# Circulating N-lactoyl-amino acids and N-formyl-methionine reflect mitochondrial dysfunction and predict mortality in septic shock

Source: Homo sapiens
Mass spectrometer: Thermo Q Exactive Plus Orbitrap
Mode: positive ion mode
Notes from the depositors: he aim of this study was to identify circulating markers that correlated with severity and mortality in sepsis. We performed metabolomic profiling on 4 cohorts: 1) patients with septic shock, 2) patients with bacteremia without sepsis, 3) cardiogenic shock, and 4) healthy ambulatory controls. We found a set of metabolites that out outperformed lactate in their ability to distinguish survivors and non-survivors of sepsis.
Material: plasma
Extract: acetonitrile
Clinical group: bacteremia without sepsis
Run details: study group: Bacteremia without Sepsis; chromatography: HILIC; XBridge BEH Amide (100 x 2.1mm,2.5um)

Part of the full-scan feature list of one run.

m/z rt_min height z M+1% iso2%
124.087 1.40 1.5e8 - - -
99.055 1.40 5.0e6 - - -
83.060 1.40 2.4e6 - - -
74.097 1.43 1.6e8 - - -
88.076 1.43 1.8e6 - - -
362.117 1.45 1.4e7 1 19 -
384.082 1.45 5.4e6 - - -
180.159 1.45 4.6e6 - - -
144.982 1.45 4.1e6 1 4 46
164.136 1.45 3.3e6 1 7 -
248.022 1.45 1.3e6 - - -
346.122 1.46 5.4e7 1 17 4
232.027 1.46 2.9e7 1 8 4
198.058 1.46 8.1e6 1 8 -
249.054 1.46 5.3e6 - - -
207.159 1.46 2.1e6 - - -
81.070 1.46 1.2e6 - - -
834.600 1.48 1.2e7 1 46 -
794.605 1.48 1.0e7 1 49 -
766.574 1.48 8.1e6 1 48 -
832.584 1.48 4.4e6 1 48 -
792.589 1.48 4.3e6 1 48 -
378.112 1.48 3.2e6 1 20 -
176.107 1.48 2.7e6 1 13 -
818.605 1.48 1.6e6 1 59 -
262.038 1.48 1.5e6 - - -
820.620 1.48 1.4e6 1 70 -
149.117 1.48 1.3e6 - - -
782.569 1.50 1.5e8 1 48 -
810.600 1.50 5.6e7 1 48 25
808.584 1.50 4.7e7 1 48 -
806.569 1.50 3.9e7 1 51 -
780.553 1.50 2.0e7 1 47 -
768.589 1.50 9.8e6 1 46 21
836.614 1.50 6.2e6 1 53 22
87.062 1.50 3.8e6 1 5 -
89.841 1.50 2.2e6 - - -
89.617 1.50 2.0e6 - - -
784.584 1.52 7.9e7 1 45 -
84.284 1.52 1.2e7 - - -
